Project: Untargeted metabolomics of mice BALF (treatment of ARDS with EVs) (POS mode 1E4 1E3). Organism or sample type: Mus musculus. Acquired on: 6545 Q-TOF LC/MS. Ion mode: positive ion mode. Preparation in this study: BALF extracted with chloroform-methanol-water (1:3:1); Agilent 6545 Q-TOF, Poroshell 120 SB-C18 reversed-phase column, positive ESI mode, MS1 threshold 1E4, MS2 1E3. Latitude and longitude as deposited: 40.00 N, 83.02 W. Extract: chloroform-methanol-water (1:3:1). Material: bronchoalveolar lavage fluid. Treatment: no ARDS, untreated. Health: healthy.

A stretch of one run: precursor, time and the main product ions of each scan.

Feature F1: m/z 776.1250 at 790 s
high: 776.1235. low: 117.0897 / 189.0436 / 298.1730 / 755.7838 / 770.4673 / 771.4039 / 772.3058 / 772.3723 / 772.5859 / 773.2902 / 773.6338 / 773.9388 / 774.5338.

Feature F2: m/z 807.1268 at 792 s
high: 807.1260. low: 431.2457 / 447.9333 / 735.5073 / 736.8968 / 777.6463 / 781.2366 / 792.3411 / 797.2762 / 801.4183 / 804.0952 / 804.3149 / 805.2354 / 805.5782.

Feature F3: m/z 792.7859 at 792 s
high: 792.7870. low: 674.9844 / 742.4323 / 776.8000 / 777.4292 / 784.1936 / 785.3907 / 786.3395 / 788.6469 / 789.3605 / 789.8059 / 790.0092 / 791.0324 / 791.0978.

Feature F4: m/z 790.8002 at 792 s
high: 790.8009. low: 696.1992 / 727.7654 / 754.2155 / 765.7250 / 779.5839 / 780.1774 / 784.2241 / 785.1688 / 785.8026 / 786.7388 / 787.1705 / 788.1910 / 789.1285.

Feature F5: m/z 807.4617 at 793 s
high: 807.4600. low: 775.4390 / 792.4171 / 792.9344 / 793.4376 / 796.8766 / 802.9664 / 803.1375 / 804.1878 / 804.5748 / 805.0458 / 805.7025 / 805.7567 / 805.9336.

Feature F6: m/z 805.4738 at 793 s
high: 805.4761. low: 704.4647 / 743.8213 / 770.7417 / 785.4487 / 787.5334 / 792.3616 / 799.4595 / 801.2696 / 802.2357 / 802.5784 / 803.1504 / 803.4665 / 803.8640.

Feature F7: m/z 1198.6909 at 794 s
high: 1198.6917. low: 1016.7877 / 1081.1603 / 1083.2399 / 1196.1216.

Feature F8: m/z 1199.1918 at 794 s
high: 1199.1930. low: 1167.2927 / 1177.1763 / 1183.9949 / 1184.9216 / 1188.1667 / 1197.4640 / 1197.5913.

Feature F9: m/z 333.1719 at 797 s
high: 333.1714. mid: 74.0948 / 84.9581 / 147.0413 / 236.9545 / 268.9077 / 268.9844 / 281.0512 / 288.1406 / 314.9425. low: 88.9779 / 175.0433 / 209.9201 / 250.8966.

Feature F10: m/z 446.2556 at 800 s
high: 60.0808. mid: 105.0693. low: 60.0554 / 121.0652 / 147.0709 / 267.1234 / 302.2607 / 387.1781.

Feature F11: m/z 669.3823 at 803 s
high: 409.1645 / 410.1674. low: 81.0327 / 93.0670 / 133.0864 / 185.1268 / 233.1474 / 297.8969 / 411.1670 / 447.2665 / 471.2624 / 653.8589 / 657.8286 / 658.8525.

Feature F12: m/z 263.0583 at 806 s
high: 84.9617 / 217.0929. mid: 98.9737 / 111.0271 / 136.9324 / 149.0600 / 156.8916 / 198.9377 / 199.1176 / 200.8825 / 212.9157 / 221.9423 / 235.0971 / 263.0558.

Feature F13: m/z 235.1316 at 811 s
high: 57.0711 / 88.9529 / 97.0674 / 105.0339 / 105.0730 / 121.0668 / 149.0595 / 181.0963 / 235.1316. mid: 93.0668 / 117.0052 / 161.1087 / 188.9435 / 202.9631.

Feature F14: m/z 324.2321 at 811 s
high: 324.2316. low: 240.9229 / 260.9557 / 265.0786 / 274.8916 / 288.1438 / 291.9291 / 292.9972 / 306.8632 / 307.1678 / 307.1973 / 308.0609 / 308.9998 / 310.9356.

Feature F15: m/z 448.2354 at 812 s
high: 448.2362. mid: 310.2367. low: 80.0469 / 89.0604 / 133.0841 / 160.9885 / 199.0228 / 247.1293 / 288.2540 / 302.1641 / 311.2344 / 315.6579 / 342.1186 / 400.2020.

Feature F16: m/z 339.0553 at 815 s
high: 293.0382 / 339.0556. mid: 59.0298 / 69.0334 / 105.0713 / 141.0004 / 201.1664 / 292.9337 / 307.1884 / 307.2236. low: 133.0993 / 149.1323 / 191.0339 / 249.1133.

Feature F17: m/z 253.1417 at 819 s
high: 68.9833 / 69.0678 / 149.0992 / 179.9377 / 203.0338 / 206.9559 / 208.9481 / 216.9414 / 221.0845 / 235.9451 / 253.1432. mid: 174.9573 / 234.9537 / 235.1149.

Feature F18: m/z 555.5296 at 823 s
high: 282.2611 / 555.5297. low: 256.2648 / 281.2654 / 283.2667.

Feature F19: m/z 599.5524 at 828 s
high: 282.2615 / 599.5560. mid: 326.2876. low: 93.0687 / 114.0691 / 133.0877 / 256.2663 / 281.2662 / 283.2648 / 300.2817 / 331.1726 / 334.0564 / 568.1509 / 581.5126.

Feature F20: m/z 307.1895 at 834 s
high: 307.1898. mid: 58.0639. low: 57.0342 / 91.0320 / 139.0796 / 160.9889 / 231.1703 / 237.1615 / 238.9226 / 251.0289 / 261.1145 / 274.9935 / 275.1126 / 288.9682.

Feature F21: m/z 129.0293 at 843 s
high: 129.0317. mid: 97.0045 / 100.9320. low: 56.9427 / 68.9819 / 74.9514 / 84.9561 / 85.0105 / 97.1038 / 100.9537 / 109.0225.

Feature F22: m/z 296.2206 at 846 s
high: 264.1953. mid: 186.9898 / 232.9939 / 296.2190. low: 80.9465 / 95.0480 / 109.1045 / 212.0790 / 218.1039 / 232.1372 / 233.0743 / 245.9637 / 249.9135 / 278.2073.

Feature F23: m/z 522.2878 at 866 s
high: 108.0807 / 522.2870. low: 133.0832 / 199.1223 / 453.0302 / 477.4696 / 484.2133 / 486.9432 / 487.2086 / 499.2527 / 499.9368 / 511.3977 / 516.6307.

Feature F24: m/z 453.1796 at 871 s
high: 89.0626 / 295.1006 / 351.1681 / 407.2290. mid: 81.0692 / 177.1246 / 205.8672 / 210.1113 / 248.9740 / 251.0896 / 256.9102 / 267.0626 / 397.1684 / 447.7455.

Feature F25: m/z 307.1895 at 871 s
high: 307.1904. low: 102.0916 / 135.0791 / 160.9905 / 204.0604 / 205.0148 / 210.9933 / 228.8310 / 243.0490 / 247.1015 / 251.0227 / 256.9077 / 275.1325 / 275.1599.

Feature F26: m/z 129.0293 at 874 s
high: 97.0058. mid: 56.9421 / 109.0239. low: 52.9471 / 55.0537 / 72.9365 / 76.9974 / 79.0138 / 83.0089 / 84.9598 / 85.0248 / 86.9918 / 98.9912 / 115.0126.

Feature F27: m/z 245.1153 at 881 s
high: 55.0529 / 151.0031 / 171.1002 / 183.0171 / 245.1126. mid: 57.0314 / 110.1057 / 152.0233 / 168.9409 / 180.9563 / 194.9087 / 210.1912 / 213.1138 / 228.2076.

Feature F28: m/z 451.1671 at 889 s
high: 451.1667. low: 279.1952 / 391.2663 / 395.1026 / 407.2376 / 409.6557 / 419.0072 / 419.1202 / 419.1682 / 419.2108 / 433.1894 / 433.8970 / 434.8837 / 435.7533.

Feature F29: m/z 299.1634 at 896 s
high: 299.1637. mid: 88.9787 / 130.8854 / 138.0841 / 155.9848 / 239.2206 / 250.0720 / 266.9225. low: 155.1045 / 177.8875 / 183.0461 / 183.0870 / 267.1947 / 281.0580.

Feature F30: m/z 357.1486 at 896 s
high: 357.1487. low: 68.9968 / 199.1723 / 209.0751 / 237.1086 / 293.9662 / 324.9584 / 325.1171 / 325.1718 / 325.2098 / 325.2344 / 325.6656 / 327.7416 / 334.1383.

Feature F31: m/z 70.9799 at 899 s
high: 71.0491. mid: 70.9810. low: 71.0184 / 71.0862 / 71.4524.

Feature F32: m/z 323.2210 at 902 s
high: 323.2187. low: 192.1603 / 242.2775 / 258.8985 / 265.2155 / 272.9150 / 290.8967 / 290.9280 / 291.0132 / 291.1040 / 291.1930 / 291.9008 / 292.2020 / 315.1854.

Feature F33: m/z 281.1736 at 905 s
high: 152.0420 / 157.0229 / 216.9406 / 281.1730. mid: 84.9595 / 151.0415 / 157.0988 / 186.8643 / 198.9236 / 210.9229 / 216.9618 / 249.1446. low: 244.9432 / 257.0826.

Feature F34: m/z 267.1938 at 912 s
high: 69.0717 / 112.9931 / 191.0747. mid: 98.9814 / 113.0618 / 193.0526. low: 217.7748 / 225.1795 / 235.1660 / 249.9408.

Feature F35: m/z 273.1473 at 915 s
high: 85.0998 / 125.0964 / 168.8426 / 170.1937 / 180.9961 / 191.0651 / 222.9212 / 224.9319. mid: 165.0562 / 175.0567 / 197.8972 / 228.1696 / 230.0096 / 230.9290.

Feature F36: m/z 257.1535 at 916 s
high: 62.0589 / 109.1039. mid: 71.0869 / 88.9776 / 133.0859 / 140.9852 / 163.1450 / 189.9396 / 190.1378 / 193.1082 / 194.9548 / 207.9252 / 222.1872 / 239.1643.

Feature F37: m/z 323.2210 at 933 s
high: 323.2193. mid: 291.1940. low: 195.1046 / 290.9251 / 290.9547 / 291.1112 / 291.1490 / 305.2502 / 307.2479.

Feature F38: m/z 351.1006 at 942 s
high: 58.0668 / 95.0838 / 184.0699 / 249.0569 / 296.0662. mid: 69.0741 / 147.1186 / 220.0598 / 221.0026 / 269.9152 / 318.9431 / 319.1600 / 319.1771 / 319.2349.

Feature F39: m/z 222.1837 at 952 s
high: 143.9649 / 186.0775. mid: 190.9169. low: 162.9044.

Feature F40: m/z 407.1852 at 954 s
high: 407.1840. low: 71.0834 / 87.0999 / 102.0699 / 140.1411 / 194.9942 / 201.1276 / 207.1398 / 209.0079 / 281.2511 / 303.2160 / 307.2239 / 333.1530 / 372.2660.

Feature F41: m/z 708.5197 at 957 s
high: 184.0738 / 663.4537. mid: 185.0774 / 186.0795 / 495.2665 / 607.3926. low: 56.0491 / 80.9484 / 113.0584 / 524.4677 / 545.4592 / 551.3328 / 552.3351 / 645.3127.

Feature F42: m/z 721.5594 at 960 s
high: 184.0743. low: 60.0813 / 71.0493 / 134.0899 / 185.0770 / 242.2829 / 538.2831 / 647.6425 / 663.4645.

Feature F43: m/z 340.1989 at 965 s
high: 158.0302. mid: 95.0841 / 254.2115 / 294.1905 / 322.1847. low: 109.0983 / 112.0230 / 116.1094 / 158.8656 / 250.2030 / 295.9134 / 296.2064 / 323.2006 / 340.1993.

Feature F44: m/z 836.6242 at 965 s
high: 477.4283 / 565.4089. low: 254.2139 / 339.2529 / 383.2394 / 478.4296 / 521.4199 / 566.4139.

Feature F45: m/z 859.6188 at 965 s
high: 316.1870. mid: 317.1903 / 588.3929. low: 587.3879 / 589.3897 / 724.5010.

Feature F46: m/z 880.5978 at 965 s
high: 609.3854. mid: 316.1862 / 880.5894. low: 317.1885 / 587.3915 / 610.3873 / 744.5461.

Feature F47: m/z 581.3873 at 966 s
high: 310.1702 / 581.3854. low: 90.0551 / 127.0887 / 140.9491 / 166.0549 / 223.1351 / 266.1803 / 268.1870 / 399.2138 / 450.3593 / 492.3427 / 493.4009 / 537.3945.

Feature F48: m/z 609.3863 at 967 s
high: 316.1880 / 609.3843. low: 90.0559 / 149.0252 / 273.2225 / 274.2185 / 276.1950 / 317.1911 / 356.1761 / 369.2741 / 545.3975 / 565.3998 / 577.1337 / 578.1372.

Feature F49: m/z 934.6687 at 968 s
high: 607.3931 / 663.4566. mid: 90.0555 / 272.2223 / 495.2661 / 551.3279. low: 146.9805 / 316.1862 / 550.4900 / 565.4087 / 608.4002 / 664.4596 / 695.4624 / 844.6943.

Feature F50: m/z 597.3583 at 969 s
high: 477.4279 / 509.3783 / 565.4070. mid: 383.2408. low: 80.0544 / 210.0607 / 254.2120 / 339.2523 / 371.2000 / 478.4319 / 495.4405 / 510.3810 / 521.4178 / 566.4125.

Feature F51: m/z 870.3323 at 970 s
high: 294.2050. mid: 510.3835 / 599.1172. low: 186.0429 / 216.0100 / 284.1533 / 328.1434 / 373.2013 / 509.3792 / 511.3781 / 555.3689 / 598.3611 / 600.1156 / 600.3568.

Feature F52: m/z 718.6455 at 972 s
high: 294.2047 / 447.4302. mid: 184.0737. low: 84.0883 / 90.0537 / 133.0870 / 223.1622 / 295.2065 / 316.1845 / 356.3676 / 448.4388 / 476.3080 / 577.5062.

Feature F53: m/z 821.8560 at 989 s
high: 397.4173 / 425.4475 / 754.5339. low: 86.0954 / 130.1571 / 146.9827 / 398.4204 / 425.2143 / 426.4491 / 478.3286 / 502.3381 / 571.4712 / 615.8554 / 695.4648.

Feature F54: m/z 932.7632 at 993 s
high: 270.3162. mid: 663.4542. low: 57.0706 / 271.3183 / 495.2653 / 551.3309 / 607.3912 / 608.3922 / 664.4586 / 932.7617.

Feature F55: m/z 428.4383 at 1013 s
high: 428.4387. low: 339.3506 / 340.3450 / 344.2236 / 355.3524 / 358.3501 / 383.3166 / 383.3556 / 395.4036 / 396.1641 / 396.4117 / 397.1730 / 397.3760 / 400.3954.

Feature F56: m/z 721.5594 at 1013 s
high: 721.5594. low: 184.0743 / 259.1552 / 397.4165 / 447.0268 / 690.3379 / 715.8413 / 715.8912.

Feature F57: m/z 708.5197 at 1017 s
high: 607.3930 / 663.4561. mid: 184.0732 / 185.0775 / 495.2672 / 551.3298. low: 60.0792 / 64.9774 / 131.1607 / 301.2640 / 371.1638 / 499.7884 / 551.4163 / 664.4504.

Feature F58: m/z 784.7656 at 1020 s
high: 184.0744 / 447.4304. mid: 185.0770. low: 184.1243 / 186.0789 / 360.3261 / 448.4327.

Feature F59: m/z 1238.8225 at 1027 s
high: 1238.8236. low: 557.8062 / 664.9028 / 754.5391 / 755.5311 / 755.5795 / 755.7714 / 756.8960 / 996.6244 / 1215.9235.

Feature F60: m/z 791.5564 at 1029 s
high: 791.5529. mid: 507.2755. low: 413.3717 / 507.6032 / 507.9779 / 508.2833 / 754.5350 / 759.6286 / 772.5208.

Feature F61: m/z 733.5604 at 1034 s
high: 184.0740. low: 60.0821 / 86.0977 / 185.0775 / 733.5572.

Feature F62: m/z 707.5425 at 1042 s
high: 184.0744. mid: 185.0774. low: 374.2180 / 707.5397.

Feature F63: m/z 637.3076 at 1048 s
high: 581.2439. mid: 525.1802 / 637.3087. low: 57.0709 / 89.0626 / 189.1628 / 214.2168 / 297.2410 / 337.0238 / 351.1751 / 393.0844 / 469.1205 / 582.2422.

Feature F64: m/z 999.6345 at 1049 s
high: 659.2894. mid: 363.3353. low: 660.2925.

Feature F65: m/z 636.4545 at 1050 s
high: 581.2440 / 636.4543. mid: 525.1814. low: 57.0685 / 95.0869 / 99.1147 / 100.1170 / 103.0737 / 113.0966 / 159.0806 / 184.0734 / 484.3644 / 491.3241 / 518.3240.

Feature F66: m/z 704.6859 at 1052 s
high: 363.3359 / 364.3397. mid: 184.0722. low: 185.0649 / 365.3395 / 443.2673.

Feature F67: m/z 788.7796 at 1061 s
high: 391.3653 / 392.3708 / 419.3994 / 420.4029. mid: 478.3286. low: 164.0085 / 221.1149 / 393.3710 / 476.2364 / 476.3139 / 479.3278 / 533.8021 / 550.3333 / 647.5012.

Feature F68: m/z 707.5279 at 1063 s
high: 184.0744. mid: 185.0768. low: 57.0707 / 86.0944 / 186.0760 / 311.2560 / 491.3322 / 663.4544 / 673.6124.

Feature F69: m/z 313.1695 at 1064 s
high: 130.1591. mid: 57.0688 / 267.1650. low: 91.0547 / 100.0758 / 156.1364 / 158.1520 / 167.1096 / 281.1413.

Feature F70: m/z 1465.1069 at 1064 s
high: 184.0740 / 1465.1042. mid: 732.5546 / 733.5599. low: 86.0946 / 184.1197 / 185.0742 / 198.0921 / 599.4918 / 734.5529 / 746.5656 / 747.5693 / 754.5364 / 1329.9323.

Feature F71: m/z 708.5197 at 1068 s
high: 184.0735 / 185.0784 / 551.3287 / 607.3935 / 663.4529. mid: 73.0610 / 130.1606 / 453.4768 / 495.2643 / 498.3897 / 664.4470. low: 366.2306 / 497.3806 / 565.3920.

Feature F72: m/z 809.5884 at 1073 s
high: 809.5874. low: 184.0756 / 185.0753 / 738.3812 / 742.9201 / 750.4966 / 751.5151 / 755.5603 / 772.8604 / 786.0727 / 786.2457 / 793.8809 / 805.9592 / 806.2318.

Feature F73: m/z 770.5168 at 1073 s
high: 770.5200. low: 201.1602 / 279.2714 / 479.3282 / 576.5092 / 631.3427 / 738.5106 / 754.5392 / 755.0310 / 759.5707 / 760.5807 / 764.5370 / 765.5471 / 766.6514.

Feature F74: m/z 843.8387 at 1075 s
high: 391.3676 / 475.4609. low: 81.0343 / 89.0582 / 133.0661 / 303.1861 / 313.2665 / 332.2922 / 392.3653 / 476.4632 / 478.3267 / 502.3307 / 750.1931 / 785.4855.

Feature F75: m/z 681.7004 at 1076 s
high: 313.3229 / 369.3856. low: 130.1574 / 132.0861 / 158.1881 / 266.1512 / 331.1852 / 370.3862 / 488.2482 / 495.2702 / 496.2741 / 552.3333 / 608.3975 / 664.4592.

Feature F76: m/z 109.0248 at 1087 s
high: 109.0251. mid: 79.0144. low: 59.0079 / 59.0482 / 76.9287 / 76.9968.

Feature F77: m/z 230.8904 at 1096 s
high: 84.9602. mid: 198.9438. low: 98.0489 / 136.9818 / 137.0968 / 156.8922 / 164.9772 / 166.9419 / 166.9578 / 170.9138 / 173.0512 / 182.9320 / 184.9042 / 187.9248.

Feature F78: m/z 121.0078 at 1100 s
high: 88.9535 / 121.0070. low: 64.9764 / 84.9598 / 90.9457 / 91.0315 / 93.0119 / 93.9711 / 102.9967 / 103.0353 / 107.0306 / 111.9783.

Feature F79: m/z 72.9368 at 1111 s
high: 72.9372. mid: 53.0389 / 55.0518 / 55.9342. low: 58.0620 / 58.0744 / 66.3141 / 66.9827.

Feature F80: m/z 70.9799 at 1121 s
high: 70.9802. low: 53.0390.

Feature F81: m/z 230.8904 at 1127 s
high: 84.9594 / 156.8921. mid: 124.9430 / 166.9570 / 180.9744 / 182.9367 / 198.9395. low: 102.9985 / 150.9650 / 153.0249 / 154.9178 / 194.9090 / 194.9222 / 212.9660.

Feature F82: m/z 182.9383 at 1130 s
high: 136.9325 / 182.9380. mid: 150.9926 / 165.0499. low: 132.9061 / 150.9503 / 150.9640 / 151.0071 / 151.0320 / 154.9814 / 164.9263 / 165.1909 / 173.9531 / 178.9149.

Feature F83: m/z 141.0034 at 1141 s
high: 79.0148. mid: 64.9367 / 69.0004 / 76.9278 / 76.9972 / 78.9639 / 84.9609 / 95.0105 / 101.9491 / 108.9796 / 109.0246 / 122.9486 / 122.9645 / 138.9901.

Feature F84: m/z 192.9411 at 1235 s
high: 192.9417. mid: 146.9371 / 174.9863. low: 81.0432 / 84.9584 / 146.9790 / 148.9488 / 157.0140 / 160.9692 / 174.9390 / 175.0197 / 178.9186 / 182.9333 / 187.9175.

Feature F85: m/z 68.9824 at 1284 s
high: 59.4663.

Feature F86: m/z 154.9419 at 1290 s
high: 123.0034 / 136.9324. mid: 136.9519. low: 75.0008 / 95.0099 / 110.9896 / 118.9197 / 119.0181 / 122.9268 / 122.9784 / 136.9717 / 137.0193 / 145.9527 / 154.9409.

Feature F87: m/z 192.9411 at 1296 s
high: 192.9402. mid: 174.9717. low: 129.0167 / 129.0399 / 146.9337 / 146.9780 / 172.9306 / 174.9453 / 174.9950 / 175.0302 / 180.0491 / 181.0153.

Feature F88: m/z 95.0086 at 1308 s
high: 95.0088. low: 64.9949 / 71.9713 / 72.0033 / 72.0121 / 76.9269 / 76.9638 / 76.9987 / 85.9811 / 92.9920.

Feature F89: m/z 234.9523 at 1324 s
high: 216.9422 / 234.9519. mid: 198.9390 / 209.9163. low: 189.1707 / 214.9696 / 216.9851 / 217.0170.

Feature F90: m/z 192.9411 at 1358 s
high: 192.9391. low: 84.9592 / 103.0142 / 114.9855 / 146.9359 / 146.9789 / 147.0198 / 147.8673 / 157.0052 / 174.9394 / 174.9840 / 176.9292 / 181.9579 / 183.9410.

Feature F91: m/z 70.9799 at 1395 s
high: 70.9795. low: 56.9475.
